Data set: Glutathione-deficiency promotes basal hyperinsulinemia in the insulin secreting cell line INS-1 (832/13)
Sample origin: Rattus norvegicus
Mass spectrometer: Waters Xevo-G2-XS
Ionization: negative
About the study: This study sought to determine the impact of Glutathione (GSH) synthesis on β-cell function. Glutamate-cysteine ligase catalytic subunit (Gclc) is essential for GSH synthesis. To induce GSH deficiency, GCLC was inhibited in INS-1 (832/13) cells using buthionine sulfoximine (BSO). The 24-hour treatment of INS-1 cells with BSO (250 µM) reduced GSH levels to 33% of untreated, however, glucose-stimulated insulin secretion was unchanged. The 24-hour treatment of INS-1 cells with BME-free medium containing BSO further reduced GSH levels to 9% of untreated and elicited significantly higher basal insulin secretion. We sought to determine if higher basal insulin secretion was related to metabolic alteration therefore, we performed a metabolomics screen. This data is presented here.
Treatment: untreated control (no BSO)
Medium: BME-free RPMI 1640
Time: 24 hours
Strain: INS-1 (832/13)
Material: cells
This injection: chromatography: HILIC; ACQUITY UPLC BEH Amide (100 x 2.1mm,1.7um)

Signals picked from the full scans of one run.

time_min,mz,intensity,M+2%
0.40,187.255,5.8e4,-
0.40,107.050,5.4e4,-
0.40,321.212,5.2e4,-
0.40,307.196,3.3e4,-
0.40,351.222,1.8e4,-
0.40,79.957,7.1e3,-
0.41,404.218,2.8e4,6
0.41,323.193,2.3e4,-
0.41,661.440,8.6e3,-
0.41,466.705,6.0e4,-
0.41,265.446,4.0e4,-
0.41,96.960,1.4e4,-
0.41,547.307,1.4e4,-
0.41,451.311,1.2e4,-
0.41,533.292,1.1e4,-
0.41,550.283,7.8e3,-
0.41,449.295,6.6e3,-
0.41,505.296,5.9e3,-
0.41,371.060,5.8e3,-
0.42,474.688,7.7e4,-
0.42,465.700,6.6e4,-
0.42,474.791,6.1e4,-
0.42,457.253,4.5e4,-
0.42,423.279,3.9e4,-
0.42,555.285,1.2e4,10
0.42,328.990,1.2e4,13
0.42,368.231,9.1e3,-
0.42,263.133,8.3e3,-
0.42,441.220,7.0e3,-
0.42,558.259,6.7e3,-
0.42,355.200,1.3e4,-
0.42,439.276,1.3e4,-
0.42,253.084,9.9e3,-
0.42,453.288,9.2e3,-
0.42,541.268,8.6e3,-
0.43,209.085,3.7e4,-
0.43,479.283,2.1e4,-
0.43,411.242,1.8e4,-
0.43,223.036,9.7e3,-
0.43,182.010,8.1e3,-
0.44,365.140,3.4e4,-
0.44,126.905,3.3e4,-
0.44,270.026,2.4e4,-
0.44,195.070,1.6e4,-
0.44,483.300,1.3e4,-
0.44,212.495,7.3e3,-
0.44,229.020,7.1e3,-
0.44,469.284,6.9e4,-
0.44,340.540,6.9e4,-
0.44,342.200,3.1e4,-
0.44,421.207,2.3e4,-
0.44,701.389,1.0e4,-
0.44,455.266,9.6e3,-
0.44,424.175,6.8e3,-
0.45,687.375,4.3e4,-
0.45,346.040,3.0e4,-
0.45,213.964,1.2e4,-
0.45,252.800,9.7e3,-
0.45,359.147,5.9e3,37
0.45,417.210,8.0e4,-
0.45,327.514,7.6e4,-
0.45,407.187,6.5e4,6
0.45,328.701,3.4e4,-
0.45,329.705,2.8e4,-
0.45,329.822,2.2e4,-
0.45,330.716,2.1e4,-
0.45,328.823,1.8e4,-
0.45,408.188,1.2e4,-
0.45,527.326,6.3e3,-
0.45,1021.534,6.1e3,-
0.46,393.171,7.4e4,-
0.46,481.300,6.2e4,-
0.46,513.309,4.0e4,7
0.46,249.151,3.0e4,-
0.46,475.266,1.8e4,-
0.46,489.277,1.4e4,-
0.46,403.197,1.2e4,-
0.46,277.145,1.1e4,-
0.46,170.005,7.7e3,-
0.46,1007.517,7.3e3,-
0.46,225.058,6.8e3,-
0.46,645.329,8.6e4,14
0.46,197.027,7.3e4,-
0.46,230.012,5.7e4,-
0.46,119.050,3.6e4,-
0.46,314.647,2.6e4,-
0.46,993.503,7.4e3,-
0.46,396.146,6.8e3,-
0.46,499.293,6.4e3,-
0.47,298.473,6.6e4,-
0.47,485.279,6.1e4,8
0.47,631.311,4.8e4,14
0.47,337.186,4.4e4,-
0.47,379.158,3.9e4,-
0.47,299.326,3.6e4,-
0.47,1173.766,2.5e4,-
0.47,272.120,1.2e4,-
0.47,351.159,8.9e3,-
0.47,1197.760,8.0e3,-
0.47,969.612,2.8e4,-
0.47,287.143,2.6e4,-
0.47,617.293,1.3e4,-
0.47,1189.761,1.0e4,40
0.48,217.016,8.7e4,-
0.48,913.583,5.2e4,-
0.48,557.334,2.4e4,-
0.48,937.583,2.3e4,17
0.48,564.346,2.2e4,10
0.48,281.141,1.4e4,-
0.48,867.531,1.1e4,-
0.48,987.623,9.8e3,-
0.48,1135.713,8.7e3,28
0.48,1133.695,6.9e3,-
0.48,895.562,6.8e3,-
0.48,217.019,8.7e4,-
0.48,283.139,5.7e4,-
0.48,353.180,2.9e4,-
0.48,491.341,2.9e4,17
0.48,255.071,2.5e4,-
0.48,433.262,1.3e4,-
0.48,711.446,1.0e4,-
0.48,843.527,9.2e3,-
0.48,839.499,8.3e3,-
0.48,869.542,8.3e3,-
0.48,929.576,6.8e3,-
0.49,281.250,4.6e4,-
0.49,529.307,3.8e4,-
0.49,387.034,2.4e4,-
0.49,280.135,1.7e4,-
0.49,112.986,1.1e4,-
0.49,841.513,7.0e3,-
0.49,548.066,6.7e3,-
0.49,859.539,5.9e3,-
0.49,295.139,7.4e4,-
0.49,236.098,6.6e4,-
0.49,305.031,2.4e4,-
0.49,875.532,2.0e4,18
0.49,242.012,8.7e3,-
0.49,245.192,8.5e3,-
0.49,819.528,8.4e3,-
0.49,788.979,7.9e3,-
0.49,791.497,5.9e3,-
0.50,233.156,7.2e4,-
0.50,264.067,5.1e4,-
0.50,196.995,3.1e4,9
0.50,252.098,2.8e4,-
0.50,241.054,2.6e4,-
0.50,793.518,2.2e4,-
0.50,119.017,1.9e4,-
0.50,873.517,1.7e4,-
0.50,601.362,1.6e4,-
0.50,165.040,1.5e4,-
0.50,435.349,1.0e4,-
0.50,257.960,7.6e3,-
0.50,413.218,5.7e3,-
0.50,205.160,4.2e4,-
0.50,677.404,3.5e4,-
0.50,274.126,3.2e4,-
0.50,208.098,3.0e4,-
0.50,404.149,2.7e4,-
0.50,447.384,2.0e4,-
0.50,449.293,1.8e4,-
0.50,489.277,1.2e4,-
0.50,445.369,1.0e4,-
0.50,691.397,9.8e3,-
0.50,569.243,9.7e3,19
0.50,833.509,9.6e3,-
0.50,446.375,9.1e3,-
0.50,406.234,7.9e3,-
0.50,835.521,7.2e3,-
0.50,389.014,7.0e3,-
0.51,329.380,7.2e4,-
0.51,375.052,6.2e4,-
0.51,211.134,5.6e4,-
0.51,727.443,3.0e4,12
0.51,152.984,2.5e4,-
0.51,207.141,2.3e4,-
0.51,573.332,2.2e4,-
0.51,231.013,2.0e4,-
0.51,372.161,1.9e4,-
0.51,807.498,1.8e4,-
0.51,332.046,1.6e4,-
0.51,373.046,1.4e4,-
0.51,739.467,1.3e4,-
0.51,211.007,1.3e4,-
0.51,402.134,1.1e4,-
0.51,392.043,1.1e4,-
0.51,725.428,1.0e4,-
0.51,709.433,8.1e3,-
0.51,366.026,7.4e3,-
0.51,737.453,7.0e3,-
0.51,461.364,6.1e3,-
0.52,307.156,3.6e4,-
0.52,812.558,1.7e4,-
0.52,810.541,1.3e4,-
0.52,361.181,1.1e4,-
0.52,645.392,9.8e3,-
0.52,386.141,5.8e3,-
0.52,239.062,8.3e4,-
0.52,248.044,7.0e4,-
0.52,84.950,6.0e4,-
0.52,227.038,5.4e4,-
0.52,149.008,4.7e4,-
0.52,194.082,4.3e4,-
0.52,396.228,3.9e4,-
0.52,434.264,2.6e4,-
0.52,786.546,1.8e4,-
0.52,854.569,1.6e4,32
0.52,299.026,1.4e4,-
0.52,381.112,1.3e4,-
0.52,852.558,1.2e4,-
0.52,130.066,9.1e3,-
0.52,191.107,8.9e3,-
0.52,282.079,6.7e3,-
0.52,235.074,5.9e3,-
0.54,358.236,6.4e4,-
0.54,463.271,5.9e4,-
0.54,311.297,5.8e4,-
0.54,830.568,2.5e4,-
0.54,359.166,2.4e4,-
0.54,828.557,2.0e4,-
0.54,534.486,1.9e4,-
0.54,826.537,1.7e4,-
0.54,349.145,1.1e4,-
0.54,395.245,1.0e4,-
0.54,617.357,1.0e4,-
0.54,523.284,8.6e3,-
0.54,365.265,8.7e4,-
0.54,351.252,7.8e4,-
0.54,206.027,2.3e4,-
0.54,561.483,2.3e4,-
0.54,729.535,2.1e4,-
0.54,477.289,1.6e4,-
0.54,367.357,1.3e4,-
0.54,379.283,9.1e3,-
0.54,405.259,7.4e3,-
0.54,429.218,6.2e3,-
0.54,139.006,6.0e3,-
0.55,355.195,5.8e4,-
0.55,256.525,5.3e4,-
0.55,269.249,4.0e4,-
0.55,431.284,3.0e4,-
0.55,237.090,2.4e4,-
0.55,459.315,2.3e4,-
0.55,207.011,2.1e4,-
0.55,481.297,2.0e4,-
0.55,248.970,1.6e4,-
0.55,401.232,1.1e4,-
0.55,625.424,1.1e4,-
0.55,661.382,9.7e3,-
0.55,423.381,9.2e3,-
0.55,181.024,8.2e3,-
0.55,282.075,6.8e3,-
0.55,702.502,6.6e3,-
0.55,533.452,6.5e3,-
0.55,667.530,6.5e3,-
0.55,211.097,4.8e4,-
0.55,435.242,4.7e4,13
0.55,337.193,3.0e4,-
0.55,241.216,2.9e4,-
0.55,167.106,2.8e4,-
0.55,366.168,1.8e4,-
0.55,449.256,1.7e4,-
0.55,96.958,1.5e4,-
0.55,253.217,1.2e4,-
0.55,319.226,1.1e4,-
0.55,169.085,9.7e3,-
0.55,246.007,9.0e3,-
0.55,501.320,8.7e3,-
0.55,125.095,8.4e3,-
0.55,223.130,7.5e3,-
0.55,669.374,6.4e3,-
0.56,165.040,4.0e4,-
0.56,207.138,2.1e4,-
0.56,597.392,1.9e4,-
0.56,124.989,1.7e4,-
0.56,300.086,1.6e4,-
0.56,279.231,1.5e4,-
0.56,397.106,1.3e4,-
0.56,295.226,1.1e4,-
0.56,235.077,9.0e3,-
0.56,373.199,6.9e3,-
0.56,615.352,4.1e4,-
0.56,495.243,3.9e4,-
0.56,151.111,3.8e4,-
0.56,154.063,2.4e4,-
0.56,457.248,2.1e4,-
0.56,269.128,1.7e4,-
0.56,381.335,1.2e4,-
0.56,593.159,8.7e3,-
0.56,182.056,8.3e3,-
0.56,483.308,8.3e3,-
0.56,439.238,8.0e3,-
0.56,473.163,6.1e3,-
0.57,467.212,6.0e4,-
0.57,144.045,4.5e4,-
0.57,661.554,2.6e4,17
0.57,330.047,1.8e4,-
0.57,105.016,1.6e4,-
0.57,811.522,1.2e4,-
0.57,194.938,1.1e4,-
0.57,219.029,1.1e4,-
0.57,153.017,8.0e3,-
0.57,193.085,7.9e3,-
0.57,317.247,7.7e3,-
0.57,797.507,7.2e3,-
0.57,176.928,6.5e3,-
0.57,138.018,4.7e4,-
0.57,254.905,2.0e4,-
0.57,136.016,1.9e4,-
0.58,415.251,5.4e4,-
0.58,154.946,5.4e4,-
0.58,613.337,4.6e4,-
0.58,433.259,4.1e4,-
0.58,429.078,3.5e4,-
0.58,493.228,2.3e4,-
0.58,653.302,1.3e4,-
0.58,423.263,8.8e3,-
0.58,409.268,8.3e3,-
0.58,367.144,6.0e3,-
0.58,515.210,5.7e3,-
0.58,475.308,5.6e3,-
0.58,232.922,5.1e4,12
0.58,150.001,1.9e4,-
0.58,135.043,1.9e4,-
0.58,196.024,1.7e4,-
0.58,501.132,1.5e4,-
0.58,235.143,1.1e4,-
0.59,185.154,4.3e4,-
0.59,172.956,4.3e4,8
0.59,226.098,4.2e4,-
0.59,313.149,3.2e4,-
0.59,119.975,2.5e4,-
0.59,196.992,2.4e4,-
0.59,212.223,2.0e4,-
0.59,76.969,1.6e4,-
0.59,214.913,1.4e4,-
0.59,314.873,1.0e4,-
0.59,178.983,7.5e3,-
0.59,202.053,5.8e3,-
0.60,94.980,4.1e4,-
0.60,256.958,2.2e4,-
0.60,248.973,1.7e4,-
0.60,469.213,1.4e4,-
0.60,119.015,1.4e4,-
0.60,461.246,1.0e4,-
0.60,283.108,1.0e4,-
0.60,474.359,5.7e4,-
0.60,363.326,4.1e4,-
0.60,110.974,2.9e4,-
0.60,361.311,2.1e4,-
0.60,369.162,2.0e4,-
0.60,470.328,2.0e4,-
0.60,383.293,1.3e4,-
0.60,393.372,7.7e3,-
0.60,428.280,6.5e3,-
0.61,185.026,7.6e4,-
0.61,359.294,5.9e4,-
0.61,445.317,5.2e4,-
0.61,249.151,4.2e4,-
0.61,434.235,3.4e4,-
0.61,367.354,3.1e4,-
0.61,335.293,3.1e4,-
0.61,153.981,3.1e4,-
0.61,464.280,1.9e4,-
0.61,442.298,1.9e4,-
0.61,440.281,1.9e4,-
0.61,499.308,1.6e4,-
0.61,466.298,1.6e4,-
0.61,462.265,1.5e4,-
0.61,371.059,5.4e4,-
0.61,410.234,4.1e4,-
0.61,218.097,4.0e4,-
0.61,146.964,1.8e4,-
0.61,319.263,1.6e4,-
0.61,541.320,1.3e4,-
0.61,414.268,1.2e4,-
0.61,223.133,1.1e4,-
0.61,436.246,9.4e3,-
0.61,438.263,8.5e3,-
0.61,340.328,7.9e3,-
0.61,687.335,6.1e3,-
0.61,318.151,6.0e3,-
0.61,255.032,5.6e3,-
0.62,299.202,5.6e4,-
0.62,188.038,4.4e4,5
0.62,467.264,1.5e4,-
0.62,950.479,9.7e3,-
0.62,637.514,8.6e3,-
0.62,475.244,7.5e3,-
0.62,661.515,7.4e3,-
0.62,659.500,7.1e3,-
0.62,681.485,6.3e3,-
0.62,645.325,5.6e3,-
0.62,373.179,5.6e3,-
0.62,609.483,5.6e4,-
0.62,303.549,5.4e4,-
0.62,633.483,5.3e4,-
0.62,285.441,5.3e4,-
0.62,607.470,3.9e4,-
